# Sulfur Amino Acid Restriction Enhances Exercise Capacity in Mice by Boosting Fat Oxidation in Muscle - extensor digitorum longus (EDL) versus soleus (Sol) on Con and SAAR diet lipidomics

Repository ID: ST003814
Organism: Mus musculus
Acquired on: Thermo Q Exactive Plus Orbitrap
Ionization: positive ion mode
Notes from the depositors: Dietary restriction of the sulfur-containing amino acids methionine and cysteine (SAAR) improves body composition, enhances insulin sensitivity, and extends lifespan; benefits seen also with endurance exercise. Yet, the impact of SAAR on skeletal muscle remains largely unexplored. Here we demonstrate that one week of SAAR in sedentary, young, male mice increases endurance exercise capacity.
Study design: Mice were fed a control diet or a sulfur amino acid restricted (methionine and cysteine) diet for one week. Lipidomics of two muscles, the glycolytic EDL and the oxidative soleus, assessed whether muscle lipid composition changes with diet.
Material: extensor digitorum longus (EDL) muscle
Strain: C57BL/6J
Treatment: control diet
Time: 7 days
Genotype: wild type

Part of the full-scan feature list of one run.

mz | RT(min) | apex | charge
386.326 | 6.79 | 6.6e5 | -
780.475 | 6.79 | 6.5e5 | -
358.295 | 6.79 | 6.0e5 | -
616.406 | 6.79 | 5.9e5 | -
706.401 | 6.79 | 5.8e5 | -
482.348 | 6.79 | 5.8e5 | -
526.374 | 6.79 | 5.6e5 | -
750.427 | 6.79 | 5.5e5 | -
960.538 | 6.79 | 5.1e5 | -
710.433 | 6.79 | 5.0e5 | -
452.337 | 6.79 | 4.5e5 | -
320.207 | 6.81 | 2.4e6 | -
722.432 | 6.81 | 1.4e6 | 1
682.365 | 6.81 | 1.2e6 | -
592.333 | 6.81 | 1.2e6 | -
902.496 | 6.81 | 1.1e6 | 1
546.364 | 6.81 | 9.5e5 | -
720.417 | 6.81 | 6.8e5 | -
704.422 | 6.81 | 5.7e5 | -
620.401 | 6.81 | 5.5e5 | -
267.232 | 6.81 | 5.4e5 | -
616.463 | 6.81 | 5.3e5 | -
257.154 | 6.81 | 4.4e5 | -
323.222 | 6.83 | 2.4e6 | 1
458.311 | 6.83 | 2.4e6 | -
255.123 | 6.83 | 1.1e6 | -
281.211 | 6.83 | 1.1e6 | -
333.167 | 6.83 | 9.1e5 | -
410.275 | 6.83 | 6.7e5 | -
759.378 | 6.83 | 4.4e5 | -
607.389 | 6.83 | 4.4e5 | -
318.214 | 6.83 | 4.2e5 | -
266.220 | 6.83 | 4.0e5 | -
478.338 | 6.86 | 5.1e5 | -
267.195 | 6.88 | 1.4e6 | -
293.211 | 6.88 | 1.3e6 | -
778.459 | 6.88 | 5.0e5 | -
265.216 | 6.90 | 2.1e6 | -
622.380 | 6.90 | 1.6e6 | 1
272.128 | 6.90 | 1.6e6 | -
828.459 | 6.90 | 1.5e6 | 1
484.327 | 6.90 | 1.3e6 | -
558.364 | 6.90 | 1.2e6 | -
686.396 | 6.90 | 7.1e5 | -
459.315 | 6.90 | 6.4e5 | -
664.427 | 6.90 | 5.0e5 | -
604.406 | 6.90 | 4.6e5 | -
782.454 | 6.90 | 4.6e5 | -
532.348 | 6.93 | 1.9e6 | 1
648.396 | 6.93 | 1.8e6 | 1
311.200 | 6.93 | 1.2e6 | -
632.401 | 6.93 | 1.1e6 | -
361.201 | 6.93 | 7.6e5 | -
289.180 | 6.93 | 7.0e5 | -
674.505 | 6.93 | 5.4e5 | -
326.196 | 6.93 | 4.7e5 | -
688.427 | 6.93 | 4.5e5 | -
808.470 | 6.93 | 3.5e5 | -
283.227 | 6.95 | 8.1e5 | -
269.175 | 6.95 | 7.5e5 | -
409.258 | 6.95 | 6.7e5 | -
378.248 | 6.95 | 6.0e5 | -
574.395 | 6.95 | 5.6e5 | -
381.263 | 6.95 | 5.1e5 | -
764.443 | 6.95 | 5.0e5 | -
690.443 | 6.95 | 5.0e5 | -
944.508 | 6.95 | 4.6e5 | -
586.395 | 6.95 | 4.3e5 | -
425.215 | 6.95 | 3.9e5 | -
503.342 | 6.95 | 3.7e5 | -
664.355 | 6.95 | 3.5e5 | -
628.406 | 6.95 | 3.2e5 | -
550.287 | 6.97 | 5.4e5 | -
568.323 | 6.97 | 5.3e5 | -
327.180 | 6.97 | 4.9e5 | -
854.475 | 6.97 | 4.7e5 | -
600.411 | 6.97 | 4.3e5 | -
928.513 | 6.97 | 4.1e5 | -
754.422 | 7.00 | 1.6e6 | -
612.360 | 7.00 | 8.4e5 | -
382.332 | 7.00 | 4.6e5 | -
255.159 | 7.00 | 4.5e5 | -
478.280 | 7.00 | 4.1e5 | -
279.159 | 7.00 | 3.6e5 | -
480.317 | 7.00 | 3.6e5 | -
383.279 | 7.02 | 1.4e6 | -
474.343 | 7.02 | 8.9e5 | -
367.248 | 7.02 | 7.0e5 | -
351.253 | 7.02 | 6.9e5 | -
514.374 | 7.02 | 6.9e5 | -
454.353 | 7.02 | 6.6e5 | -
870.470 | 7.02 | 6.2e5 | -
355.248 | 7.02 | 5.7e5 | -
414.228 | 7.02 | 5.7e5 | -
349.237 | 7.02 | 5.2e5 | -
409.295 | 7.02 | 3.7e5 | -
608.328 | 7.04 | 1.3e6 | -
388.306 | 7.04 | 1.2e6 | -
456.369 | 7.04 | 1.0e6 | -
556.385 | 7.04 | 6.6e5 | -
794.454 | 7.04 | 6.5e5 | -
368.316 | 7.04 | 6.3e5 | -
482.384 | 7.04 | 6.1e5 | -
369.264 | 7.04 | 5.4e5 | -
518.369 | 7.04 | 5.1e5 | -
558.400 | 7.04 | 4.9e5 | -
852.496 | 7.04 | 4.6e5 | -
394.332 | 7.04 | 4.5e5 | -
762.464 | 7.04 | 4.0e5 | -
676.427 | 7.04 | 3.9e5 | -
630.422 | 7.04 | 3.8e5 | -
866.475 | 7.04 | 3.7e5 | -
836.501 | 7.04 | 3.6e5 | -
570.400 | 7.04 | 3.5e5 | -
346.259 | 7.04 | 3.2e5 | -
320.207 | 7.07 | 2.3e6 | -
500.358 | 7.07 | 9.3e5 | -
458.181 | 7.07 | 8.4e5 | -
732.547 | 7.07 | 6.9e5 | -
259.133 | 7.07 | 5.4e5 | -
430.259 | 7.07 | 5.2e5 | -
570.349 | 7.07 | 5.0e5 | -
514.301 | 7.07 | 4.0e5 | -
347.185 | 7.07 | 3.9e5 | -
764.480 | 7.07 | 3.3e5 | -
554.354 | 7.07 | 3.2e5 | -
399.238 | 7.07 | 3.1e5 | -
375.206 | 7.09 | 2.1e6 | -
389.186 | 7.09 | 1.7e6 | -
501.326 | 7.09 | 3.6e5 | -
363.253 | 7.09 | 3.2e5 | -
271.206 | 7.11 | 2.4e6 | 1
271.169 | 7.11 | 1.4e6 | -
394.295 | 7.11 | 1.1e6 | -
253.195 | 7.11 | 9.4e5 | -
575.363 | 7.11 | 4.9e5 | -
392.228 | 7.11 | 4.1e5 | -
479.351 | 7.11 | 3.8e5 | -
743.383 | 7.11 | 3.3e5 | -
494.286 | 7.11 | 3.2e5 | -
281.174 | 7.14 | 1.2e6 | -
292.235 | 7.14 | 7.0e5 | -
267.123 | 7.14 | 4.9e5 | -
341.196 | 7.14 | 4.8e5 | -
423.274 | 7.14 | 3.0e5 | -
315.135 | 7.16 | 1.4e6 | -
342.300 | 7.16 | 9.6e5 | -
570.379 | 7.16 | 7.5e5 | -
449.251 | 7.16 | 2.8e5 | -
322.237 | 7.18 | 2.2e6 | 1
396.347 | 7.18 | 1.3e6 | -
370.331 | 7.18 | 1.2e6 | -
261.221 | 7.18 | 1.1e6 | -
298.347 | 7.18 | 9.9e5 | -
496.312 | 7.18 | 6.2e5 | -
465.246 | 7.18 | 5.0e5 | -
685.341 | 7.18 | 4.4e5 | -
304.284 | 7.18 | 4.4e5 | -
497.236 | 7.18 | 4.2e5 | -
407.241 | 7.18 | 3.2e5 | -
700.412 | 7.18 | 3.1e5 | -
395.242 | 7.18 | 2.9e5 | -
343.190 | 7.21 | 1.8e6 | 1
477.336 | 7.21 | 1.3e6 | -
309.242 | 7.21 | 9.8e5 | -
790.589 | 7.21 | 9.3e5 | 1
384.347 | 7.21 | 6.7e5 | -
438.322 | 7.21 | 4.3e5 | -
888.600 | 7.21 | 4.0e5 | -
401.217 | 7.21 | 3.7e5 | -
267.174 | 7.23 | 2.3e6 | 1
285.185 | 7.23 | 2.1e6 | 1
365.269 | 7.23 | 1.0e6 | -
363.206 | 7.23 | 9.7e5 | -
866.587 | 7.23 | 3.7e5 | -
265.159 | 7.23 | 3.5e5 | -
283.169 | 7.25 | 1.8e6 | 1
311.200 | 7.25 | 1.5e6 | -
305.211 | 7.25 | 1.3e6 | -
341.269 | 7.25 | 5.9e5 | -
886.465 | 7.25 | 4.7e5 | -
361.191 | 7.25 | 4.1e5 | -
844.573 | 7.25 | 4.0e5 | -
822.560 | 7.25 | 3.7e5 | -
672.432 | 7.25 | 3.1e5 | -
746.469 | 7.25 | 3.1e5 | -
484.254 | 7.27 | 1.8e6 | 1
458.348 | 7.27 | 8.4e5 | -
498.379 | 7.27 | 6.4e5 | -
384.253 | 7.27 | 5.6e5 | -
411.274 | 7.27 | 4.8e5 | -
558.421 | 7.27 | 4.6e5 | -
496.364 | 7.27 | 4.4e5 | -
395.279 | 7.27 | 3.9e5 | -
572.416 | 7.27 | 3.7e5 | -
676.391 | 7.27 | 2.7e5 | -
313.216 | 7.30 | 2.2e6 | 1
307.227 | 7.30 | 1.9e6 | 1
253.180 | 7.30 | 1.8e6 | -
335.222 | 7.30 | 1.7e6 | 1
269.165 | 7.30 | 1.1e6 | -
848.631 | 7.30 | 7.3e5 | -
514.395 | 7.30 | 5.8e5 | -
327.253 | 7.30 | 4.8e5 | -
357.204 | 7.30 | 4.1e5 | -
408.311 | 7.30 | 3.6e5 | -
768.476 | 7.30 | 3.5e5 | -
562.395 | 7.30 | 3.2e5 | -
425.289 | 7.30 | 3.2e5 | -
444.368 | 7.30 | 3.1e5 | -
251.164 | 7.32 | 1.5e6 | -
281.190 | 7.32 | 9.8e5 | -
423.214 | 7.32 | 8.1e5 | -
379.284 | 7.32 | 8.0e5 | -
724.450 | 7.32 | 5.8e5 | -
600.469 | 7.32 | 5.6e5 | -
406.280 | 7.32 | 5.0e5 | -
462.269 | 7.32 | 4.5e5 | -
510.379 | 7.32 | 3.8e5 | -
588.411 | 7.32 | 3.8e5 | -
420.311 | 7.32 | 3.5e5 | -
554.405 | 7.32 | 3.1e5 | -
363.170 | 7.34 | 1.2e6 | -
384.311 | 7.34 | 9.6e5 | -
556.442 | 7.34 | 6.9e5 | -
470.369 | 7.34 | 6.7e5 | -
325.180 | 7.34 | 5.0e5 | -
462.343 | 7.34 | 2.8e5 | -
367.284 | 7.37 | 2.1e6 | 1
361.235 | 7.37 | 1.4e6 | -
381.300 | 7.37 | 1.4e6 | -
353.269 | 7.37 | 1.2e6 | -
440.373 | 7.37 | 1.1e6 | -
426.358 | 7.37 | 9.7e5 | -
484.364 | 7.37 | 9.4e5 | 1
422.275 | 7.37 | 9.2e5 | -
512.416 | 7.37 | 8.3e5 | -
448.269 | 7.37 | 6.9e5 | -
431.243 | 7.37 | 5.6e5 | -
812.428 | 7.37 | 5.6e5 | -
349.274 | 7.37 | 5.3e5 | -
380.316 | 7.37 | 5.2e5 | -
466.389 | 7.37 | 4.1e5 | -
424.306 | 7.37 | 3.0e5 | -
616.442 | 7.37 | 2.8e5 | -
382.295 | 7.39 | 2.4e6 | 1
410.326 | 7.39 | 2.4e6 | 1
339.253 | 7.39 | 2.2e6 | 1
454.389 | 7.39 | 1.7e6 | 1
394.331 | 7.39 | 1.5e6 | 1
695.450 | 7.39 | 1.4e6 | 1
438.358 | 7.39 | 1.3e6 | 1
261.149 | 7.39 | 1.1e6 | -
424.342 | 7.39 | 9.4e5 | -
468.390 | 7.39 | 9.2e5 | -
420.347 | 7.39 | 7.3e5 | -
472.363 | 7.39 | 6.8e5 | -
279.196 | 7.39 | 6.7e5 | -
369.300 | 7.39 | 5.9e5 | -
906.673 | 7.39 | 5.8e5 | -
544.385 | 7.39 | 5.7e5 | -
253.143 | 7.39 | 4.3e5 | -
648.432 | 7.39 | 3.8e5 | -
393.263 | 7.39 | 3.6e5 | -
540.353 | 7.39 | 3.6e5 | -
517.321 | 7.39 | 3.4e5 | -
544.421 | 7.39 | 3.2e5 | -
704.516 | 7.39 | 3.2e5 | -
451.305 | 7.39 | 3.1e5 | -
678.443 | 7.39 | 3.0e5 | -
530.405 | 7.39 | 2.9e5 | -
309.206 | 7.41 | 1.2e6 | -
408.347 | 7.41 | 1.1e6 | -
356.279 | 7.41 | 1.0e6 | -
311.258 | 7.41 | 1.0e6 | -
377.266 | 7.41 | 8.6e5 | -
426.342 | 7.41 | 8.2e5 | -
424.363 | 7.41 | 8.0e5 | -
400.342 | 7.41 | 7.6e5 | -
486.379 | 7.41 | 6.5e5 | -
380.337 | 7.41 | 5.2e5 | -
363.310 | 7.41 | 4.7e5 | -
422.363 | 7.41 | 4.3e5 | -
366.300 | 7.41 | 4.2e5 | -
423.242 | 7.41 | 4.2e5 | -
445.223 | 7.41 | 4.0e5 | -
524.395 | 7.41 | 3.3e5 | -
602.427 | 7.41 | 3.3e5 | -
598.432 | 7.41 | 3.2e5 | -
362.254 | 7.41 | 2.9e5 | -
317.247 | 7.41 | 2.7e5 | -
658.453 | 7.41 | 2.7e5 | -
333.206 | 7.44 | 1.7e6 | 1
309.279 | 7.44 | 1.2e6 | -
291.268 | 7.44 | 1.1e6 | -
255.232 | 7.44 | 1.1e6 | -
275.237 | 7.44 | 9.9e5 | -
426.321 | 7.44 | 9.4e5 | -
428.373 | 7.44 | 8.9e5 | -
752.516 | 7.44 | 5.7e5 | -
542.406 | 7.44 | 5.2e5 | -
411.310 | 7.44 | 5.2e5 | -
512.395 | 7.44 | 4.9e5 | -
660.489 | 7.44 | 4.2e5 | -
423.311 | 7.44 | 3.9e5 | -
556.421 | 7.44 | 3.5e5 | -
674.448 | 7.44 | 3.0e5 | -
257.226 | 7.44 | 2.9e5 | -
329.175 | 7.46 | 1.4e6 | 1
323.258 | 7.46 | 1.3e6 | -
382.316 | 7.46 | 8.2e5 | -
350.269 | 7.46 | 7.7e5 | -
406.332 | 7.46 | 6.8e5 | -
616.463 | 7.46 | 6.3e5 | -
322.238 | 7.46 | 6.2e5 | -
364.285 | 7.46 | 5.9e5 | -
528.390 | 7.46 | 5.8e5 | -
393.300 | 7.46 | 5.0e5 | -
540.390 | 7.46 | 4.7e5 | -
446.347 | 7.46 | 3.4e5 | -
307.263 | 7.48 | 1.9e6 | 1
358.295 | 7.48 | 1.8e6 | 1
392.316 | 7.48 | 9.3e5 | -
708.490 | 7.48 | 6.9e5 | -
403.202 | 7.48 | 6.5e5 | -
418.332 | 7.48 | 5.7e5 | -
451.342 | 7.48 | 2.7e5 | -
269.190 | 7.51 | 1.5e6 | 1
284.177 | 7.51 | 7.7e5 | -
414.358 | 7.51 | 5.8e5 | -
964.715 | 7.51 | 4.1e5 | -
275.164 | 7.53 | 2.4e6 | 1
327.078 | 7.53 | 2.2e6 | 1
315.157 | 7.53 | 2.0e6 | 1
376.233 | 7.53 | 1.9e6 | 1
267.174 | 7.53 | 1.7e6 | 1
338.232 | 7.53 | 1.5e6 | -
301.180 | 7.53 | 1.5e6 | 1
309.326 | 7.53 | 1.4e6 | 1
366.264 | 7.53 | 1.4e6 | -
267.232 | 7.53 | 1.1e6 | -
483.272 | 7.53 | 9.8e5 | -
362.269 | 7.53 | 8.9e5 | -
572.437 | 7.53 | 7.3e5 | -
380.279 | 7.53 | 4.6e5 | -
257.154 | 7.53 | 4.4e5 | -
314.183 | 7.53 | 3.4e5 | -
407.278 | 7.53 | 3.3e5 | -
263.128 | 7.53 | 3.1e5 | -
664.463 | 7.55 | 9.6e5 | 1
425.326 | 7.55 | 7.7e5 | -
461.289 | 7.55 | 6.8e5 | -
307.094 | 7.55 | 6.5e5 | -
321.263 | 7.55 | 5.3e5 | -
524.431 | 7.55 | 4.4e5 | -
342.300 | 7.55 | 4.0e5 | -
419.243 | 7.55 | 3.0e5 | -
326.378 | 7.58 | 2.2e6 | 1
327.159 | 7.58 | 1.4e6 | 1
528.411 | 7.58 | 9.7e5 | -
295.310 | 7.58 | 5.7e5 | -
471.214 | 7.58 | 2.8e5 | -
620.437 | 7.60 | 1.1e6 | 1
282.279 | 7.60 | 1.0e6 | -
335.258 | 7.60 | 7.2e5 | -
347.256 | 7.60 | 4.5e5 | -
344.186 | 7.60 | 4.3e5 | -
325.180 | 7.60 | 4.2e5 | -
363.251 | 7.60 | 3.7e5 | -
447.308 | 7.60 | 3.1e5 | -
898.610 | 7.60 | 3.0e5 | -
421.293 | 7.60 | 2.9e5 | -
325.274 | 7.62 | 1.9e6 | 1
484.385 | 7.62 | 1.4e6 | 1
263.200 | 7.62 | 1.0e6 | -
303.195 | 7.62 | 8.4e5 | -
348.238 | 7.62 | 8.2e5 | -
424.378 | 7.62 | 8.1e5 | -
422.224 | 7.62 | 6.7e5 | -
420.308 | 7.62 | 5.0e5 | -
436.240 | 7.62 | 5.0e5 | -
300.290 | 7.62 | 4.7e5 | -
288.253 | 7.62 | 4.7e5 | -
296.194 | 7.62 | 4.1e5 | -
427.269 | 7.62 | 4.1e5 | -
397.295 | 7.62 | 4.1e5 | -
360.274 | 7.62 | 3.5e5 | -
404.301 | 7.62 | 3.3e5 | -
346.259 | 7.62 | 3.2e5 | -
738.391 | 7.62 | 3.2e5 | -
448.240 | 7.62 | 3.0e5 | -
376.269 | 7.62 | 2.6e5 | -
576.411 | 7.65 | 1.5e6 | 1
428.337 | 7.65 | 1.1e6 | 1
410.363 | 7.65 | 8.0e5 | -
251.237 | 7.65 | 6.6e5 | -
259.206 | 7.65 | 6.2e5 | -
854.584 | 7.65 | 6.1e5 | 1
484.400 | 7.65 | 5.5e5 | -
510.416 | 7.65 | 4.8e5 | -
